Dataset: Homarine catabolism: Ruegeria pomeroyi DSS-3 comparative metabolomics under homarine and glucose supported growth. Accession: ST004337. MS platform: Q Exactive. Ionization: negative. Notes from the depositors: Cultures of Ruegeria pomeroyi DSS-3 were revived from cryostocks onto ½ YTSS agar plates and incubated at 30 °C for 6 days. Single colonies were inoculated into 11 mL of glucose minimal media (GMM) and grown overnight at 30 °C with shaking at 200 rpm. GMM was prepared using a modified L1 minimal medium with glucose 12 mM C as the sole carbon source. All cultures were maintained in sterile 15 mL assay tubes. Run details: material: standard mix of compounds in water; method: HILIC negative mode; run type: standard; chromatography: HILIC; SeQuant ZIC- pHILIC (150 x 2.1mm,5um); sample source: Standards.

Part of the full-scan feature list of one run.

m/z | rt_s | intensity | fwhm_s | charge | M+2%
118.0078 | 1229 | 4.4e4 | 35 | - | -
71.0125 | 1229 | 4.3e4 | 21 | - | -
101.0232 | 1230 | 2.8e5 | 137 | - | -
93.0333 | 1230 | 1.4e5 | 28 | - | -
284.2675 | 1230 | 3.9e4 | 21 | - | -
61.1154 | 1231 | 1.2e5 | 6 | - | -
133.0508 | 1232 | 1.9e5 | 72 | - | -
160.0619 | 1232 | 6.2e4 | 22 | - | -
200.0935 | 1232 | 5.0e4 | 18 | - | -
146.0543 | 1232 | 4.2e4 | 32 | - | -
84.9895 | 1232 | 4.2e4 | 10 | - | -
199.0619 | 1232 | 3.7e4 | 14 | - | -
157.0111 | 1234 | 6.0e4 | 180 | - | -
206.9519 | 1235 | 4.7e4 | 60 | - | -
81.0445 | 1236 | 4.0e5 | 6 | - | -
61.0029 | 1236 | 7.5e4 | 21 | - | -
248.9731 | 1236 | 4.8e4 | 107 | - | -
214.9331 | 1236 | 4.0e4 | 52 | - | -
61.0054 | 1236 | 3.7e4 | 17 | - | -
121.0508 | 1237 | 2.7e5 | 39 | - | -
61.0260 | 1237 | 4.1e4 | 14 | - | -
200.0571 | 1237 | 3.8e4 | 8 | - | -
72.9918 | 1238 | 5.1e4 | 15 | - | -
61.0268 | 1238 | 4.0e4 | 14 | - | -
61.0167 | 1239 | 2.8e5 | 16 | - | -
246.9296 | 1239 | 5.6e4 | 6 | - | -
76.0027 | 1240 | 5.3e4 | 16 | - | -
190.9742 | 1240 | 5.0e4 | 99 | - | -
214.0801 | 1241 | 1.0e5 | 33 | - | -
146.0543 | 1242 | 4.9e4 | 10 | - | -
137.0458 | 1242 | 4.3e4 | 18 | - | -
176.0458 | 1242 | 4.2e4 | 9 | - | -
65.0132 | 1243 | 3.8e5 | 50 | - | -
97.0394 | 1243 | 1.9e5 | 57 | - | -
138.0662 | 1243 | 1.6e5 | 47 | - | -
99.0551 | 1243 | 4.1e4 | 49 | - | -
94.9918 | 1244 | 2.9e5 | 30 | - | -
162.9591 | 1244 | 4.0e4 | 8 | - | -
89.0132 | 1247 | 5.7e4 | 60 | - | -
204.0886 | 1247 | 4.1e4 | 11 | - | -
147.0301 | 1247 | 3.7e4 | 25 | - | -
61.0169 | 1248 | 2.2e5 | 18 | - | -
144.9745 | 1248 | 3.8e4 | 30 | - | -
280.9049 | 1249 | 4.0e4 | 74 | - | -
162.0299 | 1250 | 4.5e4 | 9 | - | -
158.0462 | 1251 | 5.5e4 | 36 | - | -
166.9565 | 1251 | 4.1e4 | 8 | - | -
61.0086 | 1251 | 3.8e4 | 7 | - | -
82.0286 | 1252 | 4.1e5 | 64 | - | -
61.1155 | 1252 | 8.5e4 | 7 | - | -
75.0075 | 1253 | 2.4e5 | 12 | - | -
156.0557 | 1253 | 5.4e4 | 30 | - | -
149.0346 | 1253 | 3.8e4 | 11 | - | -
232.9241 | 1254 | 4.6e4 | 43 | - | -
61.0044 | 1254 | 4.3e4 | 27 | - | -
80.0105 | 1254 | 4.7e4 | 56 | - | -
176.0820 | 1258 | 5.5e4 | 12 | - | -
61.0086 | 1258 | 5.2e4 | 15 | - | -
173.9566 | 1259 | 4.6e4 | 46 | - | -
61.0202 | 1259 | 3.9e4 | 6 | - | -
80.9639 | 1260 | 4.5e5 | 11 | - | -
61.0166 | 1260 | 2.9e5 | 6 | - | -
61.0368 | 1260 | 5.0e4 | 10 | - | -
246.9298 | 1260 | 4.7e4 | 17 | - | -
68.9945 | 1261 | 5.3e4 | 49 | - | -
103.0388 | 1261 | 4.7e4 | 49 | - | -
84.9894 | 1261 | 4.5e4 | 40 | - | -
61.0046 | 1261 | 4.3e4 | 4 | - | -
152.0343 | 1261 | 3.8e4 | 29 | - | -
122.0348 | 1264 | 3.7e5 | 49 | - | -
121.0508 | 1264 | 2.3e5 | 12 | - | -
156.9955 | 1264 | 3.8e4 | 16 | - | -
92.0322 | 1265 | 3.9e4 | 29 | - | -
228.0696 | 1266 | 4.0e4 | 16 | - | -
73.0156 | 1266 | 4.0e4 | 16 | - | -
214.9331 | 1266 | 3.9e4 | 15 | - | -
80.0106 | 1266 | 3.8e4 | 4 | - | -
94.9918 | 1268 | 3.2e5 | 25 | - | -
172.0507 | 1268 | 4.9e4 | 29 | - | -
88.0392 | 1268 | 4.2e4 | 10 | - | -
81.0445 | 1269 | 4.5e5 | 23 | 1 | -
80.9639 | 1269 | 4.4e5 | 10 | - | -
61.0166 | 1269 | 3.0e5 | 5 | - | -
61.0007 | 1270 | 2.3e5 | 16 | - | -
99.0551 | 1270 | 3.8e4 | 10 | - | -
153.0296 | 1271 | 4.3e4 | 39 | - | -
159.0302 | 1271 | 4.0e4 | 16 | - | -
117.0909 | 1272 | 5.1e4 | 14 | - | -
154.0612 | 1273 | 4.8e4 | 42 | - | -
115.0501 | 1273 | 4.2e4 | 29 | - | -
92.0241 | 1274 | 4.2e5 | 39 | - | -
125.0345 | 1274 | 2.1e5 | 52 | - | -
191.0932 | 1274 | 7.3e4 | 49 | - | -
203.0932 | 1274 | 6.5e4 | 5 | - | -
119.0603 | 1274 | 6.4e4 | 6 | - | -
204.0886 | 1274 | 5.1e4 | 21 | - | -
97.0031 | 1274 | 4.7e4 | 40 | - | -
230.1045 | 1274 | 4.5e4 | 24 | - | -
174.0776 | 1274 | 4.5e4 | 48 | - | -
177.0410 | 1274 | 3.9e4 | 29 | - | -
185.0824 | 1275 | 6.7e4 | 10 | - | -
194.9053 | 1275 | 4.0e4 | 29 | - | -
258.9210 | 1276 | 3.7e4 | 31 | - | -
160.9091 | 1277 | 6.8e4 | 24 | - | -
131.0353 | 1278 | 3.3e5 | 4 | - | -
118.0399 | 1278 | 2.6e5 | 58 | - | -
61.0359 | 1278 | 1.1e5 | 8 | - | -
149.0346 | 1278 | 4.4e4 | 25 | - | -
117.0446 | 1278 | 4.3e4 | 10 | - | -
158.0463 | 1279 | 5.9e4 | 17 | - | -
71.0126 | 1279 | 4.5e4 | 36 | - | -
155.0453 | 1279 | 3.8e4 | 26 | - | -
61.0168 | 1280 | 3.0e5 | 10 | - | -
158.9078 | 1281 | 6.6e4 | 25 | - | -
79.0289 | 1281 | 5.4e4 | 10 | - | -
149.0539 | 1281 | 5.0e4 | 24 | - | -
123.0301 | 1281 | 4.6e4 | 13 | - | -
141.0659 | 1281 | 4.5e4 | 25 | - | -
225.0890 | 1281 | 4.1e4 | 10 | - | -
158.0714 | 1281 | 3.9e4 | 22 | - | -
86.0235 | 1282 | 2.9e5 | 196 | - | -
156.9074 | 1282 | 1.8e5 | 40 | - | -
107.0432 | 1285 | 1.8e5 | 102 | - | -
61.0090 | 1285 | 4.7e4 | 16 | - | -
237.1242 | 1285 | 3.9e4 | 30 | - | -
94.9918 | 1287 | 3.1e5 | 20 | - | -
293.1759 | 1287 | 6.1e4 | 37 | - | -
157.9084 | 1287 | 4.4e4 | 35 | - | -
159.0303 | 1287 | 3.9e4 | 15 | - | -
94.0398 | 1287 | 3.8e4 | 16 | - | -
131.0353 | 1289 | 3.3e5 | 14 | - | -
158.0351 | 1289 | 4.9e4 | 31 | - | -
232.0837 | 1289 | 4.7e4 | 11 | - | -
84.0442 | 1289 | 4.6e4 | 7 | - | -
61.0007 | 1290 | 2.3e5 | 18 | - | -
214.0809 | 1290 | 1.2e5 | 7 | - | -
168.0770 | 1290 | 4.0e4 | 27 | - | -
228.0697 | 1290 | 3.9e4 | 14 | - | -
85.0031 | 1292 | 5.6e4 | 9 | - | -
162.0776 | 1292 | 4.8e4 | 37 | - | -
71.0126 | 1292 | 4.6e4 | 28 | - | -
185.0825 | 1292 | 4.0e4 | 15 | - | -
162.0299 | 1293 | 4.4e4 | 40 | - | -
117.0447 | 1293 | 4.4e4 | 23 | - | -
162.9591 | 1293 | 4.3e4 | 9 | - | -
99.0551 | 1294 | 5.1e4 | 33 | - | -
222.9144 | 1295 | 3.9e4 | 17 | - | -
166.9565 | 1296 | 4.1e4 | 12 | - | -
95.0602 | 1296 | 4.1e4 | 49 | - | -
61.0085 | 1299 | 4.5e4 | 18 | - | -
115.0290 | 1299 | 4.5e4 | 23 | - | -
99.0187 | 1301 | 2.2e5 | 52 | - | -
135.0189 | 1301 | 7.7e4 | 5 | - | -
204.0885 | 1301 | 6.6e4 | 8 | - | -
107.0368 | 1301 | 5.4e4 | 10 | - | -
219.0883 | 1301 | 4.9e4 | 29 | - | -
93.0446 | 1301 | 4.7e4 | 13 | - | -
167.0566 | 1301 | 4.6e4 | 31 | - | -
126.0186 | 1301 | 4.5e4 | 23 | - | -
176.0821 | 1301 | 4.3e4 | 24 | - | -
199.0618 | 1301 | 4.2e4 | 20 | - | -
112.0028 | 1301 | 3.8e4 | 14 | - | -
79.0289 | 1301 | 3.8e4 | 12 | - | -
168.0406 | 1302 | 5.4e4 | 32 | - | -
142.0400 | 1302 | 4.7e4 | 19 | - | -
190.0615 | 1302 | 4.4e4 | 21 | - | -
218.0679 | 1302 | 4.3e4 | 28 | - | -
213.0877 | 1302 | 4.0e4 | 8 | - | -
214.0803 | 1303 | 1.3e5 | 77 | - | -
226.8176 | 1303 | 4.5e4 | 106 | - | -
80.0105 | 1303 | 3.9e4 | 36 | - | -
84.0442 | 1303 | 3.8e4 | 9 | - | -
184.0621 | 1304 | 7.3e4 | 25 | - | -
222.9145 | 1304 | 4.2e4 | 9 | - | -
101.0232 | 1305 | 2.9e5 | 15 | - | -
94.0398 | 1305 | 5.1e4 | 4 | - | -
237.1242 | 1305 | 3.9e4 | 14 | - | -
194.9053 | 1306 | 4.1e4 | 10 | - | -
80.9639 | 1307 | 3.5e5 | 4 | - | -
214.9332 | 1307 | 4.1e4 | 36 | - | -
232.0836 | 1309 | 4.0e4 | 6 | - | -
116.9583 | 1310 | 4.8e4 | 9 | - | -
134.0349 | 1311 | 4.5e5 | 49 | - | -
95.0238 | 1311 | 4.3e5 | 45 | - | -
66.0085 | 1311 | 4.3e5 | 7 | - | -
112.0392 | 1311 | 7.4e4 | 45 | - | -
79.0289 | 1311 | 5.3e4 | 6 | - | -
158.0464 | 1311 | 4.9e4 | 7 | - | -
196.0622 | 1311 | 4.8e4 | 13 | - | -
127.0137 | 1311 | 3.9e4 | 9 | - | -
100.9844 | 1312 | 1.5e5 | 154 | - | -
96.9836 | 1313 | 4.9e4 | 88 | - | -
162.0776 | 1313 | 4.5e4 | 20 | - | -
61.0087 | 1313 | 5.9e4 | 26 | - | -
200.0573 | 1313 | 4.4e4 | 9 | - | -
154.9589 | 1313 | 3.7e4 | 7 | - | -
93.0194 | 1314 | 4.5e4 | 6 | - | -
162.9593 | 1314 | 4.3e4 | 9 | - | -
283.6373 | 1314 | 4.3e4 | 113 | - | -
232.9242 | 1314 | 4.2e4 | 24 | - | -
185.0824 | 1315 | 5.9e4 | 84 | - | -
199.1698 | 1315 | 5.5e4 | 40 | - | -
246.9297 | 1315 | 4.9e4 | 21 | - | -
123.9623 | 1315 | 4.8e4 | 59 | - | -
61.0174 | 1316 | 2.3e5 | 13 | - | -
228.0695 | 1316 | 4.8e4 | 18 | - | -
66.0085 | 1317 | 4.5e5 | 6 | - | -
121.0508 | 1317 | 3.6e5 | 64 | - | -
75.0075 | 1317 | 3.1e5 | 108 | - | -
152.0456 | 1317 | 2.0e5 | 17 | - | -
94.0034 | 1317 | 1.3e5 | 7 | - | -
76.0027 | 1317 | 1.1e5 | 12 | - | -
61.0260 | 1317 | 6.5e4 | 67 | - | -
159.0302 | 1317 | 6.1e4 | 11 | - | -
172.0507 | 1317 | 5.9e4 | 10 | - | -
183.0669 | 1317 | 5.7e4 | 21 | - | -
210.0781 | 1317 | 5.5e4 | 54 | - | -
226.8194 | 1317 | 5.4e4 | 10 | - | -
217.0726 | 1317 | 5.3e4 | 27 | - | -
168.0406 | 1317 | 5.1e4 | 6 | - | -
153.0660 | 1317 | 4.9e4 | 11 | - | -
123.0301 | 1317 | 4.8e4 | 9 | - | -
153.0296 | 1317 | 4.6e4 | 4 | - | -
165.0407 | 1317 | 4.4e4 | 51 | - | -
158.0715 | 1317 | 4.2e4 | 18 | - | -
101.0232 | 1318 | 3.4e5 | 34 | - | -
61.0359 | 1318 | 9.4e4 | 25 | - | -
112.0504 | 1318 | 5.3e4 | 5 | - | -
123.9182 | 1319 | 4.0e4 | 25 | - | -
115.0752 | 1322 | 1.9e5 | 272 | - | -
61.0024 | 1322 | 1.5e5 | 7 | - | -
210.0589 | 1322 | 1.3e5 | 22 | - | -
99.0552 | 1322 | 4.8e4 | 12 | - | -
230.1045 | 1323 | 4.4e4 | 9 | - | -
95.0602 | 1325 | 3.7e4 | 8 | - | -
180.0772 | 1326 | 6.1e4 | 27 | - | -
92.0493 | 1327 | 1.3e5 | 101 | - | -
214.0806 | 1327 | 1.0e5 | 18 | - | -
156.9955 | 1327 | 5.0e4 | 46 | - | -
96.9836 | 1327 | 4.5e4 | 13 | - | -
168.0770 | 1328 | 5.8e4 | 31 | - | -
84.9894 | 1328 | 5.5e4 | 32 | - | -
225.0889 | 1328 | 5.5e4 | 27 | - | -
122.0236 | 1328 | 5.1e4 | 29 | - | -
190.0616 | 1328 | 4.2e4 | 15 | - | -
243.0998 | 1328 | 4.1e4 | 14 | - | -
94.9918 | 1330 | 3.9e5 | 35 | - | -
146.0543 | 1330 | 6.6e4 | 21 | - | -
156.0405 | 1330 | 5.3e4 | 12 | - | -
280.9051 | 1330 | 4.9e4 | 43 | - | -
85.0031 | 1330 | 4.4e4 | 16 | - | -
226.8173 | 1330 | 4.2e4 | 12 | - | -
61.0097 | 1330 | 4.2e4 | 4 | - | -
126.0186 | 1330 | 4.1e4 | 7 | - | -
272.9243 | 1331 | 4.7e4 | 13 | - | -
135.0382 | 1331 | 4.6e4 | 8 | - | -
122.9664 | 1331 | 3.8e4 | 16 | - | -
246.9297 | 1332 | 4.1e4 | 43 | - | -
99.0188 | 1333 | 2.6e5 | 44 | - | -
159.0302 | 1333 | 5.2e4 | 33 | - | -
207.0882 | 1334 | 5.8e4 | 16 | - | -
226.8194 | 1334 | 5.7e4 | 21 | - | -
169.0511 | 1334 | 4.2e4 | 19 | - | -
112.0504 | 1335 | 4.2e4 | 5 | - | -
141.0295 | 1337 | 6.9e4 | 49 | - | -
79.0289 | 1337 | 5.7e4 | 23 | - | -
210.0781 | 1337 | 5.3e4 | 31 | - | -
164.0651 | 1337 | 4.0e4 | 25 | - | -
61.0166 | 1338 | 3.3e5 | 7 | - | -
203.0568 | 1338 | 5.6e4 | 30 | - | -
167.0566 | 1338 | 5.1e4 | 20 | - | -
126.0185 | 1338 | 4.3e4 | 5 | - | -
61.0257 | 1338 | 4.2e4 | 9 | - | -
147.0553 | 1339 | 5.4e4 | 26 | - | -
173.9566 | 1339 | 4.5e4 | 33 | - | -
61.0172 | 1340 | 1.8e5 | 10 | - | -
61.0267 | 1340 | 4.6e4 | 15 | - | -
172.0508 | 1340 | 4.4e4 | 14 | - | -
99.0551 | 1340 | 4.2e4 | 23 | - | -
152.0343 | 1341 | 5.0e4 | 23 | - | -
95.0602 | 1341 | 3.9e4 | 28 | - | -
61.0089 | 1342 | 5.4e4 | 11 | - | -
154.9588 | 1343 | 3.7e4 | 8 | - | -
93.0446 | 1344 | 3.9e4 | 8 | - | -
80.9639 | 1345 | 4.3e5 | 7 | - | -
214.0808 | 1345 | 1.0e5 | 11 | - | -
144.9745 | 1345 | 3.8e4 | 9 | - | -
96.9836 | 1346 | 5.2e4 | 8 | - | -
137.0540 | 1346 | 5.1e4 | 20 | - | -
111.0188 | 1347 | 2.1e5 | 66 | - | -
176.0820 | 1347 | 5.8e4 | 30 | - | -
96.0190 | 1347 | 4.2e4 | 11 | - | -
84.0442 | 1347 | 4.1e4 | 10 | - | -
241.0840 | 1347 | 4.1e4 | 11 | - | -
130.0400 | 1347 | 3.1e5 | 54 | - | -
133.0396 | 1347 | 1.6e5 | 59 | - | -
61.0037 | 1347 | 9.5e4 | 21 | - | -
174.0777 | 1347 | 6.6e4 | 15 | - | -
158.0715 | 1347 | 4.5e4 | 11 | - | -
135.0383 | 1347 | 3.8e4 | 11 | - | -
61.0360 | 1348 | 1.1e5 | 9 | - | -
178.0726 | 1348 | 3.9e4 | 8 | - | -
237.1242 | 1348 | 3.8e4 | 10 | - | -
214.9331 | 1349 | 4.8e4 | 49 | - | -
122.9664 | 1349 | 4.5e4 | 21 | - | -
169.0511 | 1349 | 4.1e4 | 10 | - | -
207.0883 | 1349 | 3.8e4 | 13 | - | -
71.0126 | 1350 | 5.2e4 | 18 | - | -
107.0368 | 1350 | 4.9e4 | 16 | - | -
125.0709 | 1350 | 4.1e4 | 17 | - | -
165.0185 | 1350 | 3.8e4 | 10 | - | -
293.1759 | 1351 | 7.1e4 | 77 | - | -
162.9591 | 1351 | 4.1e4 | 21 | - | -
61.0162 | 1353 | 2.9e5 | 4 | - | -
61.0088 | 1353 | 4.9e4 | 21 | - | -
328.9251 | 1353 | 4.3e4 | 42 | - | -
61.0165 | 1357 | 2.0e5 | 5 | - | -
199.1698 | 1357 | 4.7e4 | 37 | - | -
108.0443 | 1357 | 4.2e4 | 10 | - | -
122.0236 | 1357 | 4.1e4 | 7 | - | -
81.0445 | 1358 | 4.5e5 | 9 | 1 | -
237.1242 | 1358 | 3.8e4 | 5 | - | -
136.0141 | 1360 | 4.2e4 | 10 | - | -
61.0035 | 1361 | 7.2e4 | 14 | - | -
174.9734 | 1365 | 4.5e4 | 7 | - | -
280.9053 | 1365 | 4.5e4 | 13 | - | -
225.0889 | 1366 | 6.6e4 | 16 | - | -
61.0168 | 1368 | 1.8e5 | 9 | - | -
61.0087 | 1368 | 6.0e4 | 17 | - | -
84.9894 | 1368 | 5.9e4 | 41 | - | -
61.0269 | 1368 | 5.3e4 | 14 | - | -
158.9079 | 1368 | 4.6e4 | 30 | - | -
250.9475 | 1368 | 3.9e4 | 15 | - | -
96.9589 | 1372 | 2.1e5 | 102 | - | -
255.0999 | 1372 | 5.1e4 | 11 | - | -
119.0352 | 1372 | 4.9e4 | 21 | - | -
163.0698 | 1372 | 4.6e4 | 7 | - | -
76.9868 | 1373 | 2.2e5 | 6 | - | -
115.0137 | 1373 | 1.3e5 | 18 | - | -
139.0138 | 1373 | 6.6e4 | 13 | - | -
180.0407 | 1373 | 6.5e4 | 22 | - | -
181.0724 | 1373 | 6.2e4 | 11 | - | -
169.0510 | 1373 | 5.6e4 | 11 | - | -
124.0392 | 1373 | 4.8e4 | 5 | - | -
135.0383 | 1373 | 4.5e4 | 19 | - | -
80.0105 | 1373 | 4.5e4 | 13 | - | -
93.0275 | 1373 | 4.2e4 | 7 | - | -
280.9052 | 1373 | 3.9e4 | 6 | - | -
92.0130 | 1375 | 4.9e4 | 7 | - | -
126.0297 | 1376 | 1.1e5 | 27 | - | -
152.0343 | 1376 | 4.6e4 | 8 | - | -
165.0183 | 1376 | 4.1e4 | 20 | - | -
171.1382 | 1377 | 5.6e4 | 115 | - | -
123.0382 | 1379 | 5.0e4 | 18 | - | -
122.0541 | 1379 | 4.9e4 | 14 | - | -
164.0569 | 1379 | 4.4e4 | 20 | - | -
124.0141 | 1380 | 5.4e4 | 8 | - | -
174.9735 | 1380 | 5.3e4 | 9 | - | -
96.0442 | 1380 | 4.3e4 | 19 | - | -
230.1043 | 1381 | 4.9e4 | 6 | - | -
61.0006 | 1382 | 3.3e5 | 40 | - | -
157.0112 | 1382 | 5.6e4 | 84 | - | -
140.9645 | 1383 | 1.6e5 | 248 | - | -
214.0813 | 1383 | 9.5e4 | 9 | - | -
82.9597 | 1383 | 5.0e4 | 41 | - | -
243.0999 | 1384 | 4.4e4 | 12 | - | -
84.0443 | 1384 | 4.0e4 | 10 | - | -
97.0395 | 1386 | 3.5e5 | 20 | - | -
132.0291 | 1386 | 4.8e4 | 7 | - | -
214.9331 | 1386 | 3.9e4 | 4 | - | -
192.9717 | 1387 | 6.0e4 | 28 | - | -
206.0677 | 1388 | 5.0e4 | 12 | - | -
240.0891 | 1388 | 4.6e4 | 10 | - | -
152.9826 | 1389 | 5.9e4 | 20 | - | -
125.0709 | 1389 | 5.7e4 | 27 | - | -
148.0618 | 1389 | 5.1e4 | 22 | - | -
176.0650 | 1389 | 5.1e4 | 16 | - | -
110.0367 | 1389 | 4.7e4 | 14 | - | -
107.0432 | 1390 | 3.3e5 | 32 | - | -
200.0936 | 1390 | 5.1e4 | 69 | - | -
280.9054 | 1390 | 4.6e4 | 6 | - | -
113.0345 | 1391 | 3.7e5 | 22 | - | -
61.0024 | 1391 | 1.1e5 | 11 | - | -
188.9537 | 1391 | 8.0e4 | 35 | - | -
61.0266 | 1391 | 5.6e4 | 12 | - | -
256.9465 | 1393 | 6.1e4 | 29 | - | -
255.0999 | 1394 | 4.0e4 | 12 | - | -
61.0165 | 1395 | 3.5e5 | 6 | - | -
100.0028 | 1395 | 1.3e5 | 22 | - | -
241.0839 | 1395 | 4.7e4 | 7 | - | -
205.1592 | 1395 | 4.7e4 | 10 | - | -
171.1381 | 1396 | 6.0e4 | 10 | - | -
61.0170 | 1397 | 3.0e5 | 11 | - | -
134.9808 | 1397 | 1.0e5 | 82 | - | -
61.0086 | 1397 | 8.7e4 | 15 | - | -
225.0889 | 1397 | 5.9e4 | 7 | - | -
272.9243 | 1398 | 7.9e4 | 29 | - | -
144.0292 | 1398 | 5.1e4 | 10 | - | -
165.0490 | 1398 | 5.1e4 | 7 | - | -
103.0289 | 1398 | 4.9e4 | 10 | - | -
